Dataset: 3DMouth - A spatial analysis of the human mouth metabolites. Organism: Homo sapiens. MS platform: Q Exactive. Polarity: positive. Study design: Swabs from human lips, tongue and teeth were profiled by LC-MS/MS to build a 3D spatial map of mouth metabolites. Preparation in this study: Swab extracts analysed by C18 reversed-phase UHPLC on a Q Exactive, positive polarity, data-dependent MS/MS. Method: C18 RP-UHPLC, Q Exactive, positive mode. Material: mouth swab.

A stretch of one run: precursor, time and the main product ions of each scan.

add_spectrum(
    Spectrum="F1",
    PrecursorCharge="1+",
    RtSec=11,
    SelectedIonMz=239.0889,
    ions={89.0602: 100, 239.0928: 81, 194.9433: 51, 217.9626: 48, 133.0861: 47, 195.1223: 44, 200.9216: 23, 84.9611: 20, 234.9041: 9, 215.9236: 8}
)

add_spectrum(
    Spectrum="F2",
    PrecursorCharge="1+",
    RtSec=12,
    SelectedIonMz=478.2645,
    ions={433.2064: 100, 155.0701: 74, 478.2633: 61, 434.2102: 35, 217.1099: 17, 389.1850: 10, 173.0821: 8, 156.0754: 7, 328.9777: 5, 111.0452: 5}
)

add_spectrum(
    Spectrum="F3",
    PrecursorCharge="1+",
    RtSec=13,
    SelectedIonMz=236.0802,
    ions={213.9224: 100, 236.0800: 33, 201.9227: 28, 155.0701: 26, 183.9120: 26, 203.9387: 19, 231.9328: 19, 169.9327: 14, 214.0889: 11, 219.9328: 10}
)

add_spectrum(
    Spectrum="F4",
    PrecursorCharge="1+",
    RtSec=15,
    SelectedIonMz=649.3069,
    ions={155.0702: 100, 217.1103: 27, 173.0833: 25, 649.3077: 7, 111.0448: 6, 156.0754: 5, 433.2082: 5, 83.0501: 5, 127.0765: 5, 303.0532: 4}
)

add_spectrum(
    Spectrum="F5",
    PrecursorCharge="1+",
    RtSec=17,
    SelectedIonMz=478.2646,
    ions={359.0046: 100, 214.9627: 26, 377.0163: 14, 419.0339: 10, 196.9550: 8, 360.0148: 8, 316.9992: 8, 298.9880: 7, 172.9543: 6, 238.9642: 5}
)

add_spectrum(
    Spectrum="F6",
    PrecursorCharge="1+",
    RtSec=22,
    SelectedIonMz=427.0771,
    ions={136.0617: 100, 279.0385: 73, 243.0174: 51, 201.0068: 44, 321.0487: 44, 307.0333: 42, 261.0277: 35, 219.0173: 34, 297.0491: 27, 158.9965: 16}
)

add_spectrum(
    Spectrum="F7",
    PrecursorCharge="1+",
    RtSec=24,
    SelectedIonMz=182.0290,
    ions={159.0130: 100, 113.9639: 27, 136.0756: 19, 130.9818: 19, 116.9664: 15, 144.9974: 14, 131.9741: 12, 160.0136: 10, 123.0442: 8, 165.0543: 8}
)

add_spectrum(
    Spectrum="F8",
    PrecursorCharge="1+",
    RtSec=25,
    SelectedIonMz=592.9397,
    ions={136.0617: 100, 164.0589: 10, 97.0299: 10, 560.9255: 10, 330.8523: 7, 231.0784: 7, 137.0665: 3, 348.8638: 3, 464.9006: 3, 578.9332: 2}
)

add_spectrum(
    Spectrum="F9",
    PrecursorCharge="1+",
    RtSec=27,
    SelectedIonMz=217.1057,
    ions={217.1052: 100, 155.0702: 63, 173.0809: 40, 111.0443: 32, 129.0547: 13, 85.0289: 13, 83.0497: 9, 172.9525: 9, 101.0612: 8, 156.0737: 7}
)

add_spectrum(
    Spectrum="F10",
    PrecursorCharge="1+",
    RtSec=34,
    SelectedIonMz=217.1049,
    ions={217.1045: 100, 155.0701: 25, 173.0807: 16, 111.0442: 13, 200.0429: 5, 129.0546: 5, 83.0496: 5, 101.0612: 3, 156.0739: 3, 194.9435: 3}
)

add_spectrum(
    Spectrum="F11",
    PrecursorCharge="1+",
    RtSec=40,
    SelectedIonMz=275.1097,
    ions={253.8840: 100, 217.1081: 79, 84.9609: 75, 231.0865: 72, 155.0718: 54, 197.8935: 52, 232.9345: 49, 133.9355: 47, 172.9548: 45, 86.0611: 40}
)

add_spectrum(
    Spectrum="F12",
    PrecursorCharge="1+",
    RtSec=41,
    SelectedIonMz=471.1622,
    ions={471.1621: 100, 231.0872: 2, 136.2326: 1}
)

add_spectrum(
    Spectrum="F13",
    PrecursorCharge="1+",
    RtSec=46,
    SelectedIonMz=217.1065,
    ions={155.0701: 100, 217.1061: 91, 173.0807: 66, 111.0443: 51, 194.9433: 22, 129.0546: 19, 83.0496: 15, 156.0736: 13, 101.0600: 12, 199.0964: 8}
)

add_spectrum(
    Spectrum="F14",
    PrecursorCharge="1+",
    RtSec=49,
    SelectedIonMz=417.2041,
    ions={192.0767: 100, 209.1065: 64, 155.0723: 49, 173.0810: 36, 217.1102: 19, 129.0553: 9, 111.0453: 9, 140.0696: 8, 193.0816: 8, 289.0432: 7}
)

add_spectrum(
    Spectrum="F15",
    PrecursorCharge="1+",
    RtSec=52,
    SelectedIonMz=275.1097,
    ions={253.8836: 100, 231.0861: 86, 173.0819: 74, 155.0714: 68, 172.9552: 50, 203.0240: 45, 126.8352: 45, 87.0451: 45, 197.8929: 44, 90.9111: 38}
)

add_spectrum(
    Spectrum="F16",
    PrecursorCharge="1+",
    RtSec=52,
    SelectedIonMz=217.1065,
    ions={217.1061: 100, 155.0701: 99, 173.0808: 62, 111.0443: 51, 194.9434: 31, 129.0547: 20, 83.0505: 16, 101.0612: 12, 156.0758: 12, 199.0965: 8}
)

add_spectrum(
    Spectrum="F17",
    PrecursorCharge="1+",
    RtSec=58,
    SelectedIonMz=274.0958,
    ions={274.0927: 100, 188.0812: 36, 217.1088: 36, 214.0616: 35, 257.0660: 29, 84.9609: 20, 231.0869: 17, 234.9549: 14, 125.1089: 14, 252.9224: 13}
)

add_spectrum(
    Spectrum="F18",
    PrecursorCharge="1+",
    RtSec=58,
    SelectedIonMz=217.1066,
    ions={155.0701: 100, 217.1061: 92, 173.0807: 62, 111.0456: 48, 194.9433: 39, 129.0546: 18, 83.0496: 16, 101.0601: 12, 156.0737: 11, 89.0611: 9}
)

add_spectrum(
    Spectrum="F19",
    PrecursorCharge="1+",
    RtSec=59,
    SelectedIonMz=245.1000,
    ions={245.0997: 100, 114.0916: 29, 155.0702: 11, 158.1174: 6, 111.0456: 3, 84.9610: 2, 115.0962: 1, 129.0560: 1, 83.0501: 1, 173.0826: 1}
)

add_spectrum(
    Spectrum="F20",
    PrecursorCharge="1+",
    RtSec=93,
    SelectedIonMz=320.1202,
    ions={214.0603: 100, 232.0719: 63, 261.1337: 43, 87.0453: 39, 173.0819: 37, 303.0973: 36, 95.0904: 33, 303.1452: 33, 84.9607: 32, 155.0719: 31}
)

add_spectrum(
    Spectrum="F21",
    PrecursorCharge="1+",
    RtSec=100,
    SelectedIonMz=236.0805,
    ions={213.9224: 100, 236.0844: 61, 155.0702: 47, 178.0611: 27, 201.9258: 25, 183.9122: 24, 203.9417: 18, 214.0889: 17, 163.0301: 16, 173.0810: 15}
)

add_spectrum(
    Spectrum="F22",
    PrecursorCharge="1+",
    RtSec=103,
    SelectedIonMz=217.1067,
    ions={155.0702: 100, 217.1098: 81, 173.0809: 46, 111.0443: 43, 194.9435: 25, 129.0547: 16, 83.0497: 14, 156.0735: 10, 101.0602: 9, 127.0755: 8}
)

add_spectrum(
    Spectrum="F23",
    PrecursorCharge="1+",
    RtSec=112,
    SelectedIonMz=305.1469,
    ions={145.0752: 100, 173.0823: 33, 155.0712: 32, 263.9087: 23, 87.0446: 21, 211.8607: 20, 181.8870: 19, 133.0902: 19}
)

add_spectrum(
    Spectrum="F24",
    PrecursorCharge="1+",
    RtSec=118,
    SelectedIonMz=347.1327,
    ions={347.1306: 100, 136.0633: 5, 303.1077: 2, 128.1444: 1, 155.0712: 1, 234.1586: 1, 216.1520: 1}
)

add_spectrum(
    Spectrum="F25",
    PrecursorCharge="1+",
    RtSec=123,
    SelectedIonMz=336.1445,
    ions={214.0605: 100, 87.0455: 59, 149.0728: 50, 111.0455: 46, 176.0845: 44, 117.8750: 42, 100.0769: 41, 103.0772: 41}
)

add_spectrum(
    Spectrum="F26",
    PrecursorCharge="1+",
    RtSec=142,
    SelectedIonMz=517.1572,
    ions={301.0590: 100, 319.0695: 33, 302.0623: 15, 320.0728: 5, 273.0641: 4, 229.0382: 2}
)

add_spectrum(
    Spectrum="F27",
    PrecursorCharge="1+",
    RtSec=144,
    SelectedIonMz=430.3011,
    ions={103.0757: 100, 89.0602: 72, 133.0859: 66, 147.1014: 50, 385.2427: 43, 430.3005: 35, 177.1120: 22, 386.2460: 9, 104.0788: 6, 134.0890: 5}
)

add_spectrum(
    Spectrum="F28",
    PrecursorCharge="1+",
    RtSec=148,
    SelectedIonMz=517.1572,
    ions={301.0591: 100, 319.0696: 31, 302.0624: 15, 320.0730: 5, 273.0643: 3, 229.0382: 2}
)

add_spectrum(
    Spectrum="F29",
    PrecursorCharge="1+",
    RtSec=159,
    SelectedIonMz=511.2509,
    ions={511.2512: 100}
)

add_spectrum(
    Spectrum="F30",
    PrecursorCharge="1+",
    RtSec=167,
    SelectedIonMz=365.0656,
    ions={163.0276: 100, 191.0225: 98, 365.0651: 29, 181.0382: 26, 119.0017: 18, 209.0332: 16, 145.0169: 11, 100.9913: 9, 84.9602: 8, 137.0121: 7}
)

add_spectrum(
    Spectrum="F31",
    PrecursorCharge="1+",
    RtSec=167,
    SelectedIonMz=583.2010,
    ions={303.0947: 100, 304.0979: 17}
)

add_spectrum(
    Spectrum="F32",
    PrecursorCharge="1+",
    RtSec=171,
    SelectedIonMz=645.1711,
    ions={365.0650: 100, 191.0225: 85, 163.0276: 53, 383.0756: 19, 366.0682: 19, 209.0331: 16, 181.0381: 13, 145.0168: 6, 599.2952: 6, 119.0016: 5}
)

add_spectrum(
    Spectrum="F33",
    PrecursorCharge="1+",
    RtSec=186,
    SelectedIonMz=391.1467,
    ions={149.0233: 100, 167.0338: 11, 150.0267: 10, 155.0723: 7, 89.0603: 5, 173.0833: 4, 156.0758: 3, 103.0757: 3, 347.1580: 3, 219.0574: 2}
)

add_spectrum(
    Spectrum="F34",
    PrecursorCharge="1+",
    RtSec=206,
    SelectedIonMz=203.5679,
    ions={105.0388: 100, 133.0172: 42, 175.0500: 36, 114.0453: 33, 192.0597: 33, 149.0709: 29, 172.0443: 23, 163.0390: 23, 96.0336: 23, 147.0551: 19}
)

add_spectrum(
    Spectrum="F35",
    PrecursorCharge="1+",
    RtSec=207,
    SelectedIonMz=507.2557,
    ions={507.2561: 100, 155.0721: 1}
)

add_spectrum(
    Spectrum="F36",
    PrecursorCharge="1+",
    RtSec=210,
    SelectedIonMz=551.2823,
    ions={551.2825: 100, 550.2809: 2}
)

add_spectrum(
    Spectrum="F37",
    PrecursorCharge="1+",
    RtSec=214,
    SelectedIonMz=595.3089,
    ions={595.3090: 100, 123.0931: 1}
)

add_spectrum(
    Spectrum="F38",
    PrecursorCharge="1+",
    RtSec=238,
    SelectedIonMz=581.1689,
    ions={251.0799: 100, 361.1165: 60, 273.0641: 23, 163.0276: 21, 581.1672: 15, 252.0832: 11, 362.1198: 11, 155.0701: 10, 259.1074: 8, 255.0533: 7}
)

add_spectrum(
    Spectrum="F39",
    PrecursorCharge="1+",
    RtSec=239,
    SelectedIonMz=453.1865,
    ions={219.0762: 100, 155.0701: 66, 173.0808: 34, 217.1068: 26, 236.0802: 23, 111.0443: 17, 261.1329: 17, 220.0794: 13, 237.0860: 13, 156.0734: 10}
)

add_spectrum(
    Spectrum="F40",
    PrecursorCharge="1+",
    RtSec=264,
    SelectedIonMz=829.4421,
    ions={155.0701: 100, 173.0807: 39, 89.0602: 31, 217.1068: 29, 111.0442: 17, 133.0859: 15, 261.1329: 15, 389.1801: 10, 137.0596: 9, 156.0734: 9}
)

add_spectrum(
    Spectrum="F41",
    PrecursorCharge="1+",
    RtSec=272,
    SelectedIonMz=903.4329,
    ions={155.0701: 100, 217.1067: 38, 259.1073: 34, 173.0807: 30, 193.0970: 22, 111.0442: 19, 433.2062: 19, 365.1700: 18, 149.0708: 17, 261.1332: 12}
)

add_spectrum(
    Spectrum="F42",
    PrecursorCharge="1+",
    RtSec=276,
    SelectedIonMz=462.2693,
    ions={417.2114: 100, 173.0835: 49, 155.0726: 46, 217.1107: 36, 462.2668: 20, 111.0458: 17, 345.1539: 14, 129.0566: 9, 227.1277: 5, 418.2155: 5}
)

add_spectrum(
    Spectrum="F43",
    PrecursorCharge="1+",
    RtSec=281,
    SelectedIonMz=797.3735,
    ions={155.0702: 100, 259.1075: 37, 173.0808: 28, 217.1069: 21, 111.0443: 20, 193.0971: 16, 231.1126: 12, 156.0735: 11, 303.1334: 10, 797.3696: 10}
)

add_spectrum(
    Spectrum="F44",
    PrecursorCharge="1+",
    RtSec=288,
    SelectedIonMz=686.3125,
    ions={155.0701: 100, 219.0762: 70, 217.1069: 46, 173.0808: 43, 389.1802: 24, 261.1330: 23, 111.0443: 18, 669.2859: 16, 435.1748: 12, 281.1128: 12}
)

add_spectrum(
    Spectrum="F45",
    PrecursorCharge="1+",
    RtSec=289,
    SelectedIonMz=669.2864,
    ions={155.0701: 100, 219.0762: 66, 217.1068: 41, 173.0808: 39, 111.0442: 20, 389.1801: 19, 261.1328: 14, 281.1127: 10, 156.0734: 9, 433.2063: 9}
)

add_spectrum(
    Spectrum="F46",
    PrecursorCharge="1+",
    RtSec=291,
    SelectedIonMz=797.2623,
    ions={361.1166: 100, 251.0799: 84, 471.1532: 24, 273.0641: 20, 155.0701: 18, 362.1199: 16, 163.0276: 10, 259.1075: 9, 252.0831: 8, 472.1569: 7}
)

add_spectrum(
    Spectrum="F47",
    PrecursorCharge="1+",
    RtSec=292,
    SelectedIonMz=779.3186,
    ions={130.1591: 100, 779.3201: 23, 131.1626: 13, 345.1404: 3, 103.0756: 2, 155.0702: 2}
)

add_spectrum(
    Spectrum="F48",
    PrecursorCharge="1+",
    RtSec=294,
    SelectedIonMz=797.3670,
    ions={155.0701: 100, 259.1074: 49, 173.0807: 27, 111.0443: 23, 217.1068: 22, 231.1125: 16, 193.0970: 15, 303.1334: 13, 149.0709: 9, 797.3690: 8}
)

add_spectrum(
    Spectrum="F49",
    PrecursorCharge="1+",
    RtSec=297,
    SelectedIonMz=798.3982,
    ions={155.0701: 100, 173.0807: 33, 217.1068: 27, 111.0443: 17, 259.1074: 14, 156.0734: 10, 781.3836: 7, 83.0497: 6, 261.1333: 6, 89.0601: 6}
)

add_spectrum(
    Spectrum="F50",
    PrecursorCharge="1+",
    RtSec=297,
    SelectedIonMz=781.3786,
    ions={155.0701: 100, 173.0807: 32, 217.1068: 27, 111.0443: 17, 156.0734: 9, 89.0602: 7, 83.0497: 7, 261.1329: 6, 129.0546: 5, 389.1801: 5}
)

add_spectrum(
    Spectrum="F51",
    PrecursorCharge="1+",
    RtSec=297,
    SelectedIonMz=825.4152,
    ions={155.0701: 100, 173.0807: 33, 217.1068: 25, 111.0443: 18, 89.0601: 10, 156.0734: 9, 83.0496: 7, 261.1328: 7, 127.0754: 5, 433.2062: 5}
)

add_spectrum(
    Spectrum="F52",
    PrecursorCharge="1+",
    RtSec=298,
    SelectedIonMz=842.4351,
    ions={155.0702: 100, 173.0808: 39, 217.1068: 31, 111.0443: 17, 89.0602: 10, 156.0735: 9, 261.1330: 8, 825.4103: 7, 433.2066: 7, 389.1802: 6}
)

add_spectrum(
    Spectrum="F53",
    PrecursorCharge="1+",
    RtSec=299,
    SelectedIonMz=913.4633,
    ions={155.0701: 100, 173.0807: 34, 217.1068: 27, 111.0443: 18, 89.0602: 14, 261.1328: 10, 156.0735: 9, 83.0497: 7, 133.0859: 7, 433.2065: 6}
)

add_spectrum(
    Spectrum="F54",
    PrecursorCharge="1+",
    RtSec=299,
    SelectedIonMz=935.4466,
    ions={935.4448: 100, 155.0701: 2, 173.0832: 1, 251.0849: 1, 503.2546: 1, 156.0756: 1, 273.0679: 1}
)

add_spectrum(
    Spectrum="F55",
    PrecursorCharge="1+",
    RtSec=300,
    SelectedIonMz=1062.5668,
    ions={155.0701: 100, 173.0808: 36, 217.1068: 25, 89.0602: 20, 111.0443: 17, 261.1329: 11, 133.0859: 9, 137.0596: 9, 156.0734: 8, 199.0963: 7}
)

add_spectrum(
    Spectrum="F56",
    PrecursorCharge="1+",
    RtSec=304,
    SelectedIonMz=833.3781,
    ions={155.0701: 100, 111.0442: 44, 173.0807: 38, 833.3763: 38, 217.1068: 35, 129.0546: 15, 229.1068: 14, 433.2061: 11, 83.0496: 10, 156.0734: 9}
)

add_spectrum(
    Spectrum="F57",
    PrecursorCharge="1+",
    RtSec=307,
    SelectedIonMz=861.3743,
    ions={155.0701: 100, 219.0762: 44, 149.0709: 33, 217.1068: 31, 193.0970: 31, 259.1074: 30, 365.1702: 29, 173.0809: 26, 111.0443: 23, 433.2064: 12}
)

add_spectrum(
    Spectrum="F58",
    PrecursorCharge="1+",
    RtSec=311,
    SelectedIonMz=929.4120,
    ions={155.0701: 100, 219.0761: 41, 217.1068: 37, 173.0807: 30, 111.0443: 20, 433.2062: 16, 156.0734: 9, 261.1329: 8, 83.0496: 6, 389.1803: 6}
)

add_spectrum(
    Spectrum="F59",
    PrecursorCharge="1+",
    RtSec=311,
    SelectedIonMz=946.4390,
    ions={155.0701: 100, 219.0761: 45, 217.1068: 38, 173.0807: 30, 433.2063: 18, 111.0442: 18, 261.1329: 9, 156.0734: 9, 281.1126: 7, 649.3056: 7}
)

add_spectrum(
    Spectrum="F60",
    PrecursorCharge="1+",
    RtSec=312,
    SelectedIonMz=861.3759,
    ions={155.0701: 100, 219.0761: 44, 217.1067: 40, 149.0708: 39, 259.1073: 35, 193.0969: 31, 173.0807: 31, 111.0442: 26, 365.1700: 23, 433.2060: 14}
)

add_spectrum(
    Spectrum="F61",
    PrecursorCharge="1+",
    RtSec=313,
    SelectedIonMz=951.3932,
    ions={951.3931: 100, 155.0701: 3, 907.4048: 2, 908.4087: 1, 173.0821: 1, 219.0785: 1}
)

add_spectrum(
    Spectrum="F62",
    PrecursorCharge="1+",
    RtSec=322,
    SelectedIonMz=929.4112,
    ions={155.0701: 100, 219.0761: 47, 217.1068: 35, 173.0807: 28, 111.0442: 21, 433.2063: 15, 156.0734: 9, 261.1328: 7, 281.1126: 7, 325.1388: 6}
)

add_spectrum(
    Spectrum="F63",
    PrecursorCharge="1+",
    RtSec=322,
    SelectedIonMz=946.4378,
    ions={155.0701: 100, 219.0761: 48, 217.1068: 38, 173.0807: 30, 111.0442: 20, 433.2063: 19, 261.1328: 10, 281.1126: 9, 156.0734: 9, 649.3055: 9}
)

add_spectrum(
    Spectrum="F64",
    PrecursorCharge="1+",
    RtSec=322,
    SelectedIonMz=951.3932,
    ions={951.3931: 100, 907.4047: 2, 155.0699: 1, 908.3993: 1, 486.1828: 1, 759.3452: 1}
)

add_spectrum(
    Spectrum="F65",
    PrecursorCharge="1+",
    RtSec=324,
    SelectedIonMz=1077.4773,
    ions={155.0702: 100, 219.0762: 34, 217.1069: 32, 259.1074: 29, 149.0709: 28, 173.0808: 27, 193.0971: 23, 111.0443: 22, 365.1702: 16, 433.2065: 11}
)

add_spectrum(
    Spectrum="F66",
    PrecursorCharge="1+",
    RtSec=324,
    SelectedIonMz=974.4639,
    ions={155.0702: 100, 219.0763: 41, 217.1069: 37, 173.0808: 30, 433.2067: 19, 111.0443: 18, 261.1326: 11, 156.0735: 10, 649.3056: 7, 325.1392: 6}
)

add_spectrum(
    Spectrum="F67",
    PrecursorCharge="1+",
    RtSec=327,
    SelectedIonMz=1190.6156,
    ions={155.0701: 100, 173.0807: 33, 217.1068: 24, 111.0443: 17, 89.0601: 12, 156.0734: 8, 261.1329: 8, 83.0496: 7, 137.0596: 7, 199.0962: 5}
)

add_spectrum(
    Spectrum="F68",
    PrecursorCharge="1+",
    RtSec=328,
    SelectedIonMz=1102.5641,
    ions={155.0701: 100, 173.0807: 32, 217.1068: 24, 111.0442: 17, 89.0601: 9, 156.0734: 8, 83.0496: 7, 261.1329: 7, 389.1801: 5, 137.0596: 5}
)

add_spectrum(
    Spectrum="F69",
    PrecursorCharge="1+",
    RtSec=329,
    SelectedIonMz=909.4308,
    ions={155.0701: 100, 173.0807: 25, 217.1068: 23, 111.0443: 15, 156.0734: 9, 83.0497: 7, 433.2064: 6, 261.1328: 6, 389.1801: 5, 127.0754: 5}
)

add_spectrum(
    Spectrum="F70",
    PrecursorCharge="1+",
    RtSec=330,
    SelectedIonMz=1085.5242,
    ions={155.0701: 100, 173.0806: 29, 217.1068: 25, 111.0442: 18, 156.0733: 8, 89.0601: 8, 83.0496: 8, 261.1329: 7, 433.2064: 7, 129.0546: 6}
)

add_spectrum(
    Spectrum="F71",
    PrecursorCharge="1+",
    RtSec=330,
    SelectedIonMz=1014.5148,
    ions={155.0701: 100, 173.0807: 33, 217.1068: 25, 111.0442: 16, 156.0734: 9, 83.0497: 7, 433.2066: 6, 261.1331: 6, 389.1797: 6, 89.0601: 5}
)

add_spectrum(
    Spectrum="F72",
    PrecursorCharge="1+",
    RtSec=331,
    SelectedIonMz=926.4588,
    ions={155.0701: 100, 173.0807: 24, 217.1068: 23, 111.0442: 15, 156.0734: 9, 909.4313: 8, 83.0496: 6, 433.2064: 6, 261.1328: 5, 389.1801: 5}
)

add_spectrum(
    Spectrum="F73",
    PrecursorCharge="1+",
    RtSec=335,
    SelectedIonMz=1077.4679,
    ions={155.0702: 100, 219.0763: 34, 149.0709: 30, 259.1074: 29, 217.1068: 29, 193.0971: 26, 173.0808: 25, 111.0443: 22, 365.1702: 17, 433.2065: 9}
)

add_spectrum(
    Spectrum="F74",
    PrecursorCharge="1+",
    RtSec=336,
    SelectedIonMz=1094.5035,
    ions={155.0701: 100, 219.0762: 35, 259.1074: 30, 149.0708: 30, 217.1068: 30, 193.0970: 26, 173.0808: 26, 111.0442: 22, 365.1700: 19, 231.1124: 8}
)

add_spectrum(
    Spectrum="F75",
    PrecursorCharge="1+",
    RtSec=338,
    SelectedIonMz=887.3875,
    ions={887.3870: 100, 155.0701: 1}
)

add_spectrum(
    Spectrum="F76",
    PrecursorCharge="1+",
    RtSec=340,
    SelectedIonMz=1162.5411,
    ions={155.0702: 100, 219.0762: 38, 217.1068: 34, 173.0808: 28, 111.0443: 18, 433.2065: 16, 156.0735: 8, 261.1328: 7, 649.3064: 7, 83.0497: 7}
)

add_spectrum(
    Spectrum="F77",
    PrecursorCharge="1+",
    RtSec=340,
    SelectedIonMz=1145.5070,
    ions={155.0702: 100, 219.0763: 31, 217.1068: 28, 173.0809: 26, 111.0443: 16, 433.2071: 11, 156.0758: 8, 83.0497: 6, 261.1328: 6, 389.1800: 5}
)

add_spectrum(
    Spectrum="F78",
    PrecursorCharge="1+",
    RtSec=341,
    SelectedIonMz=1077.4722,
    ions={155.0701: 100, 259.1074: 38, 219.0762: 32, 149.0708: 31, 217.1069: 30, 173.0808: 28, 193.0970: 22, 111.0443: 21, 365.1705: 18, 433.2073: 11}
)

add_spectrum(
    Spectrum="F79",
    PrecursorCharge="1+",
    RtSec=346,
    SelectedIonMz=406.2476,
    ions={155.0701: 100, 129.0910: 51, 345.1902: 42, 389.1800: 30, 217.1068: 15, 173.0808: 14, 156.0735: 11, 346.1941: 10, 390.1835: 8, 111.0443: 7}
)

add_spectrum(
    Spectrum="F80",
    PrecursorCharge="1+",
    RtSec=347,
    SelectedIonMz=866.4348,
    ions={155.0701: 100, 173.0807: 41, 217.1068: 27, 111.0442: 23, 849.4104: 10, 156.0734: 10, 389.1800: 8, 129.0546: 7, 83.0496: 7, 850.4133: 6}
)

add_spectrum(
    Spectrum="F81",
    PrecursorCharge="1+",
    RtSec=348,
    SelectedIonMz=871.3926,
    ions={871.3923: 100, 155.0702: 1, 103.0768: 1, 111.0456: 1, 173.0832: 1}
)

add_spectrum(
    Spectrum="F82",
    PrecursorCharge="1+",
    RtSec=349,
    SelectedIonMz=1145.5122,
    ions={155.0701: 100, 219.0761: 37, 217.1068: 31, 173.0807: 27, 111.0443: 18, 433.2064: 12, 156.0734: 8, 83.0497: 7, 261.1328: 7, 325.1390: 5}
)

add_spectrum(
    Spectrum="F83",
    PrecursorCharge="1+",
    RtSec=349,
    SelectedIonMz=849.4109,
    ions={155.0701: 100, 173.0807: 43, 111.0443: 28, 217.1068: 27, 389.1800: 10, 156.0734: 8, 83.0497: 8, 129.0546: 7, 101.0600: 5, 849.4099: 5}
)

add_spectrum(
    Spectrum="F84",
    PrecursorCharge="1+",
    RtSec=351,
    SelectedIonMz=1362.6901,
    ions={155.0701: 100, 173.0806: 31, 217.1067: 23, 111.0442: 16, 89.0601: 8, 83.0496: 8, 156.0734: 7, 261.1328: 6, 137.0596: 6, 199.0962: 5}
)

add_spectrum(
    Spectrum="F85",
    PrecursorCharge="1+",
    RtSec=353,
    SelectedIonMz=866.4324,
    ions={155.0701: 100, 173.0807: 30, 217.1068: 25, 111.0442: 19, 156.0734: 13, 83.0496: 7, 849.4101: 6, 129.0546: 6, 389.1801: 6, 433.2062: 5}
)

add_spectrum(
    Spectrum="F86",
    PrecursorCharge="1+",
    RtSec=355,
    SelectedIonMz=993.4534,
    ions={155.0701: 100, 173.0807: 41, 217.1068: 27, 111.0443: 17, 389.1801: 10, 156.0734: 9, 83.0497: 7, 127.0754: 5, 129.0546: 4, 433.2068: 4}
)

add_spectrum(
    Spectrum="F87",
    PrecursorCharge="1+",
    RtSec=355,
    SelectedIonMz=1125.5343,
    ions={155.0701: 100, 173.0807: 22, 217.1068: 20, 111.0443: 16, 156.0734: 8, 83.0497: 7, 127.0754: 5, 433.2062: 4, 129.0546: 4, 261.1328: 4}
)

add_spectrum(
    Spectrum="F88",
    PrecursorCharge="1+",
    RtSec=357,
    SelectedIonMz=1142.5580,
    ions={155.0702: 100, 173.0808: 25, 217.1068: 20, 111.0443: 17, 156.0735: 8, 83.0497: 7, 433.2063: 6, 127.0770: 5, 129.0547: 4, 261.1327: 4}
)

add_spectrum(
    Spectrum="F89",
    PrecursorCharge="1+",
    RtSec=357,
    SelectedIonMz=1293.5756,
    ions={155.0702: 100, 219.0763: 30, 259.1075: 30, 217.1068: 27, 149.0709: 26, 173.0809: 25, 111.0443: 21, 193.0972: 21, 365.1701: 14, 433.2067: 8}
)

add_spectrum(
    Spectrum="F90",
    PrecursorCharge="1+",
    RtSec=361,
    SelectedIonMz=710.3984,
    ions={103.0757: 100, 155.0702: 32, 147.1015: 27, 173.0807: 12, 147.0471: 12, 217.1070: 11, 89.0602: 11, 195.0503: 10, 237.0788: 9, 111.0443: 8}
)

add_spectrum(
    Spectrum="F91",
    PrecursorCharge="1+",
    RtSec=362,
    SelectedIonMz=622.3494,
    ions={103.0757: 100, 155.0701: 29, 147.1014: 27, 195.0502: 25, 217.1068: 12, 173.0807: 10, 225.0426: 9, 221.0657: 8, 237.0789: 8, 111.0443: 8}
)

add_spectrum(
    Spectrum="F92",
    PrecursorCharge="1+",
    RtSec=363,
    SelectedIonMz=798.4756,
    ions={397.2118: 100, 103.0757: 94, 89.0602: 52, 133.0859: 42, 147.1015: 39, 398.2149: 30, 219.0762: 21, 429.2689: 21, 155.0701: 19, 177.1120: 15}
)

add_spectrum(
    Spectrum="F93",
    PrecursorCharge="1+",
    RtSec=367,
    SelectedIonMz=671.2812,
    ions={155.0701: 100, 200.2371: 65, 493.2158: 35, 103.0757: 34, 319.1723: 29, 173.0807: 23, 111.0443: 23, 217.1068: 21, 201.2404: 16, 219.0796: 14}
)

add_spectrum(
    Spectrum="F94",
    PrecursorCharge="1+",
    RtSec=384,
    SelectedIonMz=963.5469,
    ions={493.2667: 100, 393.1779: 52, 494.2699: 31, 349.1881: 16, 394.1811: 12, 155.0701: 11, 173.0807: 3, 350.1913: 3, 495.2726: 3, 111.0443: 2}
)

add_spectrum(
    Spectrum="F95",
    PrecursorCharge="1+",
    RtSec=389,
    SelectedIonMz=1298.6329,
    ions={155.0701: 100, 173.0807: 31, 217.1068: 23, 111.0443: 20, 83.0496: 8, 156.0735: 7, 129.0546: 7, 389.1801: 6, 127.0754: 4, 433.2063: 4}
)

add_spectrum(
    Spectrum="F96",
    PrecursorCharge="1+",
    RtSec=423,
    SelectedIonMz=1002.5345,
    ions={297.0456: 100, 103.0757: 94, 285.0088: 29, 298.0463: 26, 283.0300: 23, 147.1014: 20, 155.0701: 13, 89.0602: 11, 286.0095: 9, 268.9781: 8}
)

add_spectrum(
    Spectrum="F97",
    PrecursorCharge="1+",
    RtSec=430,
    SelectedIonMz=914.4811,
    ions={297.0456: 100, 103.0757: 84, 298.0461: 27, 285.0090: 23, 283.0299: 19, 147.1014: 18, 155.0701: 16, 299.0428: 8, 89.0602: 8, 286.0096: 5}
)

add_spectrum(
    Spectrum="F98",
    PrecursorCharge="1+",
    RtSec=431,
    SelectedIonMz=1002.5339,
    ions={297.0456: 100, 103.0757: 98, 285.0092: 31, 298.0463: 29, 283.0300: 24, 155.0702: 23, 147.1014: 20, 89.0601: 10, 299.0436: 8, 286.0094: 8}
)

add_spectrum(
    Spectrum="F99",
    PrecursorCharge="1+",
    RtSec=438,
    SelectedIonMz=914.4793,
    ions={297.0456: 100, 103.0757: 90, 298.0462: 28, 285.0091: 23, 283.0300: 20, 147.1014: 19, 299.0429: 8, 89.0601: 7, 301.0404: 7, 155.0701: 6}
)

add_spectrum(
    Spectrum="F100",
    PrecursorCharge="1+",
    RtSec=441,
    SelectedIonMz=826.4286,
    ions={297.0456: 100, 103.0757: 75, 298.0462: 29, 283.0300: 21, 285.0092: 19, 147.1014: 14, 89.0601: 12, 299.0423: 10, 155.0701: 8, 309.0456: 6}
)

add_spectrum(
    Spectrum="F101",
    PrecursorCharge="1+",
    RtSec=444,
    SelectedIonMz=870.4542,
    ions={297.0456: 100, 103.0757: 91, 298.0463: 29, 285.0089: 20, 155.0701: 20, 147.1014: 18, 283.0300: 18, 89.0602: 9, 299.0426: 9, 301.0406: 7}
)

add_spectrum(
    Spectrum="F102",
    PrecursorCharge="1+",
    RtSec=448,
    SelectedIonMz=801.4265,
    ions={801.4266: 100, 103.0757: 17, 147.1015: 3, 155.0722: 2, 133.0859: 2, 95.0173: 1, 87.0446: 1, 104.0801: 1, 147.0469: 1, 91.0578: 1}
)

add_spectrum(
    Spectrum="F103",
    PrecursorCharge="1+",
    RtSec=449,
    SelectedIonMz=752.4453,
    ions={103.0757: 100, 239.0946: 31, 147.1014: 28, 89.0601: 12, 147.0471: 11, 133.0859: 7, 221.0839: 7, 240.0954: 7, 752.4452: 7, 104.0789: 5}
)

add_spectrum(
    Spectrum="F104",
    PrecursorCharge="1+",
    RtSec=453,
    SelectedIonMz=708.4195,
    ions={103.0757: 100, 239.0947: 27, 147.1014: 27, 147.0471: 12, 89.0602: 10, 708.4193: 7, 240.0954: 7, 221.0840: 6, 104.0790: 6, 133.0859: 6}
)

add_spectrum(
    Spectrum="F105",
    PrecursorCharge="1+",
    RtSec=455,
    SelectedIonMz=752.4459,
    ions={103.0757: 100, 239.0947: 29, 147.1015: 26, 89.0602: 12, 147.0471: 10, 752.4473: 7, 240.0955: 7, 133.0859: 7, 221.0878: 6, 104.0802: 5}
)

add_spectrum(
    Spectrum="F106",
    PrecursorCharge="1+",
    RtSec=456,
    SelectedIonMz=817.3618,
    ions={817.3658: 100, 103.0757: 68, 147.1014: 14, 89.0601: 10, 147.0472: 6, 133.0859: 6, 303.0559: 6, 155.0701: 6, 95.0163: 5, 302.0594: 5}
)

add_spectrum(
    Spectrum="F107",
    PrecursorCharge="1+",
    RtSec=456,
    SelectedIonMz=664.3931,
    ions={103.0756: 100, 239.0946: 26, 147.1014: 25, 147.0470: 12, 89.0601: 8, 664.3937: 7, 207.0865: 6, 240.0952: 6, 221.0839: 6, 251.1124: 5}
)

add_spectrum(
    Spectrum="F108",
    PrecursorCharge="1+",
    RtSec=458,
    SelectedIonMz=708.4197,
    ions={103.0757: 100, 239.0945: 26, 147.1014: 25, 147.0470: 11, 89.0601: 11, 708.4194: 7, 133.0858: 6, 240.0952: 6, 221.0839: 6, 104.0789: 5}
)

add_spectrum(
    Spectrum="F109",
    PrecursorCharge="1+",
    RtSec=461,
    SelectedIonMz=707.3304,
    ions={299.0613: 100, 103.0757: 66, 300.0618: 29, 147.1014: 18, 239.0946: 17, 89.0602: 15, 301.0590: 9, 133.0859: 9, 281.0502: 8, 283.0288: 6}
)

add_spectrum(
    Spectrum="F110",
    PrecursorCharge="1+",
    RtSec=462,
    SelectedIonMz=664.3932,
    ions={103.0757: 100, 147.1014: 23, 239.0947: 23, 147.0471: 13, 89.0602: 10, 664.3936: 7, 207.0866: 6, 299.0615: 6, 251.1123: 6, 191.0734: 5}
)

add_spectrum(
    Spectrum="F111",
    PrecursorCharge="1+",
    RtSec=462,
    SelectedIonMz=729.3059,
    ions={729.3135: 100, 103.0757: 23, 303.0570: 6, 302.0599: 4, 147.1034: 4, 89.0602: 4, 301.0590: 3, 133.0860: 2, 147.0491: 2, 95.0162: 2}
)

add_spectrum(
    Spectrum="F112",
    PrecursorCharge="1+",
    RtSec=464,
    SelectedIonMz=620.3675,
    ions={103.0757: 100, 147.1014: 29, 239.0946: 21, 147.0471: 11, 207.0865: 10, 251.1126: 9, 620.3667: 7, 89.0601: 6, 240.0951: 5, 181.0709: 5}
)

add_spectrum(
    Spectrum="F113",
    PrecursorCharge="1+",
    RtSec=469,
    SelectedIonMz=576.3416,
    ions={103.0757: 100, 147.1014: 26, 239.0946: 16, 207.0865: 14, 251.1126: 10, 181.0709: 7, 89.0602: 6, 104.0790: 6, 147.0471: 5, 576.3406: 4}
)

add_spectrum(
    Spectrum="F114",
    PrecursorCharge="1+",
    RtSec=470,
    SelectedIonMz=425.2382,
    ions={103.0757: 100, 181.0710: 22, 207.0866: 14, 147.1015: 14, 163.0604: 8, 167.0553: 7, 104.0790: 5, 169.0347: 3, 182.0750: 3, 149.0467: 2}
)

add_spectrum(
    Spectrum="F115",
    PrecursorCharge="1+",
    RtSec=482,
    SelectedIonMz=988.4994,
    ions={103.0757: 100, 371.0645: 53, 372.0648: 19, 147.1015: 19, 107.0526: 14, 91.0579: 12, 359.0281: 11, 89.0611: 8, 285.0099: 7, 383.0645: 6}
)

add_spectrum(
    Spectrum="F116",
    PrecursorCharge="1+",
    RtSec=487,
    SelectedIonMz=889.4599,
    ions={103.0757: 100, 889.4604: 79, 147.1014: 20, 89.0602: 12, 147.0469: 8, 133.0859: 8, 95.0163: 6, 104.0790: 6, 225.0422: 5, 87.0446: 4}
)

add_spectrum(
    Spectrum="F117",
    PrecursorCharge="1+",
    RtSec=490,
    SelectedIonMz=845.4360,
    ions={845.4346: 100, 103.0757: 58, 147.1015: 13, 89.0602: 8, 133.0860: 5, 147.0472: 5, 95.0174: 5, 104.0802: 4, 155.0704: 4, 225.0461: 3}
)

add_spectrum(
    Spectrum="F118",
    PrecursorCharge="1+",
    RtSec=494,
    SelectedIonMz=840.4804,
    ions={103.0757: 100, 147.1015: 21, 225.0427: 10, 311.0974: 7, 89.0602: 6, 104.0790: 5, 207.0865: 4, 91.0578: 4, 147.0472: 4, 181.0709: 4}
)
